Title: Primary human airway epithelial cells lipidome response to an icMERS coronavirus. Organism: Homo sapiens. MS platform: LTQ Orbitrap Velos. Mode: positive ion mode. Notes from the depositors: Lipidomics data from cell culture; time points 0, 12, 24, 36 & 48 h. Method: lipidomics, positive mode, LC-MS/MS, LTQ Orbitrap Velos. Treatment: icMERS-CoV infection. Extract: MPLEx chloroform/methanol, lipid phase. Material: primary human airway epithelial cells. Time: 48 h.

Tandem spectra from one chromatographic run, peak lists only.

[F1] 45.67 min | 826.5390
strong (>30%): 808.667 767.702 485.388 641.716 741.671
medium (5-30%): 782.626 768.750 739.614 461.359 473.403 685.701 809.549 711.723 750.604 184.121 725.647 752.652 449.365 487.387 790.698 766.822 624.416 783.663 395.282 728.684 639.812 666.524 572.360

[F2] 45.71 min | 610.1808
strong (>30%): 355.068
medium (5-30%): 285.008 221.083 299.060 149.044 239.093 281.050 415.034 400.983 418.993 167.055 344.975
weak (<5%): 371.045 266.998 225.042 489.054 373.078 372.047

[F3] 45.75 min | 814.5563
strong (>30%): 629.566 183.995
medium (5-30%): 796.518 433.265 755.676 740.577 461.236 475.347 476.364 727.674 489.341 797.580 716.770 463.325 185.010 459.289
weak (<5%): 607.613 737.655 756.500 487.374 630.453 631.762 532.392 778.532 739.535 729.735 485.254 702.649

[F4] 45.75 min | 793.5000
strong (>30%): 120.965 429.199 457.230 365.303 309.240 337.272 485.261 455.214 339.288
medium (5-30%): 459.245 331.222 184.072 335.256 195.002 483.244 387.284 357.238 359.254 311.256 431.215 363.287 385.270 439.218 176.992 95.085
weak (<5%): 482.231 435.186 454.199

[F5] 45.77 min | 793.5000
strong (>30%): 429.222 457.280 485.295 775.579 455.232 459.281
medium (5-30%): 483.299 431.228
weak (<5%): 331.258 759.714 337.307 309.296 359.300 339.353 465.315 464.247 311.331 357.275 608.606 463.385 387.349 435.266 437.328 183.985 436.283 439.184 385.380 607.693

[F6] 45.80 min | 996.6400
strong (>30%): 978.674
medium (5-30%): 816.767 834.706 510.623 979.542 791.691 673.608 911.785 904.593
weak (<5%): 792.611 988.288 733.566 764.658 895.764 655.722 654.642 684.615 491.113 678.845 936.840 668.251 906.587 322.393 947.009 387.929 520.508 533.531 861.394

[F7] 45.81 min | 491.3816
strong (>30%): 473.476
medium (5-30%): 433.509 431.349 474.390 435.481 235.235 372.347 407.454 417.338
weak (<5%): 403.418 444.392 419.496 445.542 401.442 329.240 211.123 461.549 463.560 179.173 387.316 330.366 456.450 427.451 337.347 367.364 308.364 429.413 432.263

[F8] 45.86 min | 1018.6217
strong (>30%): 856.735 857.707

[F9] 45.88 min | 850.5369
strong (>30%): 728.502 763.607 792.577 832.612 401.317 610.385 311.256 730.577 833.720 470.176 566.351 521.293
medium (5-30%): 399.142 400.314 402.253 297.078 339.318 791.595 772.544 193.148 665.536 626.431 485.303 709.744 816.424 727.316 286.977 608.439

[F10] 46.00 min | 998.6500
strong (>30%): 980.858
medium (5-30%): 998.653 913.625 940.658 836.613 981.918 492.658 796.610 962.690 945.250 878.824 880.006 511.462 493.867 877.937 743.651 770.580 655.806 882.809 508.431 628.649 510.622 265.332 774.716
weak (<5%): 341.339 670.771 942.719 935.754

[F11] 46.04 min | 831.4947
strong (>30%): 282.979 549.546 571.532
medium (5-30%): 589.541
weak (<5%): 265.062 813.628 283.782 575.350 646.684

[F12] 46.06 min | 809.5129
strong (>30%): 750.722 791.604 445.338
medium (5-30%): 626.722 471.280 473.407 501.421 483.434 499.319 481.365 453.336 749.707 475.438 455.239 735.683 792.764 777.647 458.311 435.171 452.438 549.614 447.319
weak (<5%): 751.725 184.156 733.716 548.774 461.500 724.661

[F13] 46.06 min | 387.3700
strong (>30%): 267.260 369.315
medium (5-30%): 105.028 217.154 97.052 111.091 331.061 370.355 201.098 323.390 317.280 327.149 345.325
weak (<5%): 95.095 137.147 109.101 352.327 151.173 149.076 283.274 261.145 255.155

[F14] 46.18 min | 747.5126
strong (>30%): 184.056 729.612 606.769 311.309 339.336
medium (5-30%): 562.654 649.678 711.573 575.694 730.713 548.467 391.321 283.184 687.710 185.000 337.408 485.560 552.484 515.494 559.519 689.631 343.242 463.408 313.312 671.752 605.540 541.505
weak (<5%): 686.984

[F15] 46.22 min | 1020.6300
strong (>30%): 1020.629 858.576
medium (5-30%): 857.574
weak (<5%): 856.569 696.527 695.523 527.155 528.159 509.144 347.091 365.102 510.147 694.520

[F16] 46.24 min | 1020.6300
strong (>30%): 858.681 857.677
medium (5-30%): 859.799 856.691

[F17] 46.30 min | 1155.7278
strong (>30%): 1111.963 1138.899 891.702 872.386 701.949 857.814 1095.650 983.848 1138.103 1094.145 845.729 813.663 1119.821 800.543 540.357 981.909
medium (5-30%): 901.676 397.128 682.558 1027.773 1021.984 993.823 791.641 593.459 1025.455 304.666 1070.082 502.198

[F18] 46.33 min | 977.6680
strong (>30%): 264.267 265.270
medium (5-30%): 282.277 252.267 493.478 492.474 283.281 236.236 477.483 253.270
weak (<5%): 475.468 476.479 474.464 97.028 145.049 228.231 127.038 463.467 462.464 91.038 237.239 655.531

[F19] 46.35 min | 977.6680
strong (>30%): 492.551 264.270 493.542 474.575 817.693 475.550 816.703
medium (5-30%): 265.257 654.625 655.633 476.550 477.567
weak (<5%): 473.904 463.550 236.204 282.324 228.221 494.365 818.690 961.772 283.257 637.690

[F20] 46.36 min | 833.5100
strong (>30%): 282.994 573.578 283.980
medium (5-30%): 284.955 551.545 572.606 591.596 550.691 571.594 549.633 355.037 815.584 356.122
weak (<5%): 264.975 281.124 816.654 746.545 503.097 497.359 648.708 576.380 774.055 282.116 799.095 721.652 589.569 647.576 471.284

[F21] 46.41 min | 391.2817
strong (>30%): 279.149 148.983 113.084
medium (5-30%): 166.972 261.126 373.352
weak (<5%): 251.126 333.405 374.282 195.168

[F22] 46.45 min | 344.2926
strong (>30%): 254.292 327.239
medium (5-30%): 326.398 325.696 309.237
weak (<5%): 308.208 240.288 216.228 223.183 284.298 241.198 286.286 222.080

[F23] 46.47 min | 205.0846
strong (>30%): 163.110 177.126 121.100 187.111 167.952 154.908 106.893 145.100

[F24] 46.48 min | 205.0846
strong (>30%): 149.090 121.131 187.224
medium (5-30%): 163.122 144.920 135.064 201.101 163.973 139.135 199.123 200.054 126.099
weak (<5%): 123.068

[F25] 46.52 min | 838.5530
strong (>30%): 838.544 653.671 820.587 751.715 779.791 631.610 723.764 525.669
medium (5-30%): 208.024 821.590 524.665 780.641 762.791 577.524 184.045 603.601 740.831 499.319 778.892 501.364 726.772 565.361 648.936 764.653 614.611 791.665 485.339 480.195

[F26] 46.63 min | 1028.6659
strong (>30%): 542.596 866.826 704.638
medium (5-30%): 524.555 866.170 1010.676 703.729 461.176 934.838
weak (<5%): 329.260 970.844 856.685 757.431 492.004 411.163 400.209 849.536 647.430 815.023 925.631 1000.109 834.935 927.200 521.458 559.418 968.968 532.351 686.673

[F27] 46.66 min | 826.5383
strong (>30%): 808.633 794.667 184.092 739.612 809.559 741.607 768.369
medium (5-30%): 620.917 470.174 782.592 807.125 586.424 766.690 568.163 513.601 584.584 728.835 643.693 569.457 791.608 482.339 764.655 535.368 722.505 726.884 750.628 704.605 638.528

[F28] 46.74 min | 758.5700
strong (>30%): 184.104 573.623 503.179
medium (5-30%): 281.068 429.205 617.701 740.616
weak (<5%): 341.119 699.526 585.388 415.105 700.655 355.171 645.531 741.567 281.990 493.529 504.332 567.404 460.380 430.293 419.463 459.454 575.640 359.360 660.723 520.465 446.377

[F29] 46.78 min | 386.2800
strong (>30%): 368.397 367.419
medium (5-30%): 324.346 369.337 325.344 350.385 351.317
weak (<5%): 328.252 311.377 343.335 249.955

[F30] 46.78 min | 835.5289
strong (>30%): 748.489 652.594 184.072 481.199 473.195
medium (5-30%): 455.184 283.018 499.213 285.022 284.022 136.939 776.599 239.093 463.221 146.981 614.531 747.473 344.980 478.547 207.999 240.264 185.077 645.339 458.259 307.944
weak (<5%): 110.999 224.800 292.202

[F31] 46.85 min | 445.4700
strong (>30%): 387.455 314.360 132.111 429.149
medium (5-30%): 427.380 307.200
weak (<5%): 403.399 315.203 341.067 428.360 289.204 141.118 287.105 189.154

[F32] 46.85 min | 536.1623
strong (>30%): 299.060 281.050 149.044 415.034
medium (5-30%): 344.974 167.054 359.026 221.083 223.062 341.016 239.093 326.963
weak (<5%): 225.042 147.065 355.069 104.107 503.105 297.081 300.288 282.277 184.072 117.069

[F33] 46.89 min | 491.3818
strong (>30%): 473.498
medium (5-30%): 431.476 433.458 474.489 235.147 445.495 482.896 435.381 403.239 391.481
weak (<5%): 450.458 263.263 335.408 385.319 271.129 415.371 151.113 483.498 446.381 404.027 456.352 239.198 371.291 221.256 361.409 447.419 432.498 149.119

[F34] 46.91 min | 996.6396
strong (>30%): 978.785 492.573 979.660
medium (5-30%): 911.540 658.484 877.535 403.104 895.729 593.610 677.272 834.715 953.551 660.622 794.375 703.486 938.265 657.639 626.551 694.953 790.653 708.707 375.428 627.535 536.536 783.565 387.240 922.019 874.734

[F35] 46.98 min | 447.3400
strong (>30%): 307.175 431.128 289.101 141.100 429.399
medium (5-30%): 389.408 85.080 315.372 132.123 430.300 133.104 343.008
weak (<5%): 167.029 391.377 415.176 149.072 387.351 312.306 293.210 401.488 223.227 311.239 438.986 134.080 405.482 329.234 411.497 219.148

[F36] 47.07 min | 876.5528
strong (>30%): 858.781 859.739 818.599 791.581 691.670 615.629
medium (5-30%): 300.975 616.567 300.046 799.753 789.757 339.409 622.357 594.232 816.745 833.108 611.341 548.213 301.894 575.614 841.779 840.901 634.514 299.027 652.551 720.579 741.563 689.444

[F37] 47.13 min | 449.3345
strong (>30%): 431.470
medium (5-30%): 391.467 413.488 393.282 432.382 433.215 309.203 308.269 165.118 289.271 313.373 290.254
weak (<5%): 403.463 193.130 141.125 291.236 295.269 348.380 347.341 239.259 331.368 389.437 183.027 392.300 191.117 109.130 205.256 142.097

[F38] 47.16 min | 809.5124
strong (>30%): 750.574 791.641 497.182
medium (5-30%): 449.312 626.597 479.287 624.598 471.318 484.347 800.800 721.571 751.597 445.320 649.563 411.320 373.364 184.041 679.627 664.472 499.274 498.281 773.620 792.543 678.547 446.396 724.617 749.545 711.740

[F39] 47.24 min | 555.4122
strong (>30%): 298.335 297.333 267.268 296.330 536.605 537.542 117.069 226.239 107.087 254.780 136.842 237.880 233.246 506.688 443.239 381.037 478.231 174.044 321.955 321.969 155.039 437.456 442.474 215.028 193.172 215.270

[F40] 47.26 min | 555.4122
strong (>30%): 537.550 497.526 536.868 538.604
medium (5-30%): 495.455 547.113 499.426 479.379 519.477 520.516 309.082 298.258 523.514 496.464 435.408 301.341
weak (<5%): 265.310 311.300 315.763 239.212 420.479 463.441 481.119 356.847 433.494 228.120 256.316 461.377

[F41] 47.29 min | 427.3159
strong (>30%): 409.389 269.159 369.385 368.393 315.256
medium (5-30%): 287.240 129.146 410.405 353.435 217.174 185.105 371.405 335.313 367.358 317.172 324.390 307.300 385.275 352.384 167.130 283.243
weak (<5%): 399.411 391.316 259.201 233.084 191.233 261.206 297.306

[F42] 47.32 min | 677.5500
strong (>30%): 184.072
medium (5-30%): 185.076 186.077 124.999
weak (<5%): 104.107

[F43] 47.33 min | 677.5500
strong (>30%): 184.021 184.999
medium (5-30%): 659.653 186.020
weak (<5%): 658.772 677.554

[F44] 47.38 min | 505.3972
strong (>30%): 118.044 487.449
medium (5-30%): 119.054 469.484 488.481 417.272 497.223 447.425 445.496 473.486 449.501
weak (<5%): 281.143 325.373 377.413 431.389 429.361 470.441 283.094 459.425 401.402 463.482 387.353 265.198 478.266 324.263 434.372 195.052 268.215

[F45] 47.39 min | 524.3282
strong (>30%): 268.196 429.300
medium (5-30%): 300.310 221.149 507.560 505.686 167.141 311.198 351.153 207.142 282.337 233.220 195.133 130.942 325.379 235.258 296.351
weak (<5%): 117.045 402.336 489.526 466.459 324.749 488.505 193.155 387.447 468.391 339.396 446.416

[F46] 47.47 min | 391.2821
strong (>30%): 279.105 148.975 113.072
medium (5-30%): 166.998 261.159 373.408
weak (<5%): 260.313 251.111 280.003 333.408 374.239 269.312 268.327 271.291 355.384 321.287 123.076 139.011

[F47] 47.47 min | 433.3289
strong (>30%): 289.161 275.209 127.113 141.158
medium (5-30%): 415.414 149.002 307.203 321.004 293.212 323.022 99.123
weak (<5%): 315.387 416.360 345.178 209.146 414.737 211.041 319.031 389.240 425.143 313.379 179.171 377.445 123.162 309.203 343.113 273.123 233.195

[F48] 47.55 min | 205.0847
strong (>30%): 121.100 135.116 177.127 188.163 187.110 177.089 149.133 183.122 179.848 123.100 91.870 92.946

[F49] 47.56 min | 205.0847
strong (>30%): 148.991 187.113 188.004
medium (5-30%): 121.118 159.112 107.035 177.179 164.068 147.180
weak (<5%): 195.882 152.103 135.132 169.142 123.127 95.110 157.064

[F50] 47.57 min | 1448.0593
strong (>30%): 1038.891 1430.185 809.737 1416.513 969.990
medium (5-30%): 734.748 1280.828 1330.052 1118.163 829.562 1085.746

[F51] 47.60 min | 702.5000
strong (>30%): 184.048 315.334 314.360
medium (5-30%): 316.328 685.542
weak (<5%): 364.301 684.594 503.430 390.334 644.628 672.674 642.579
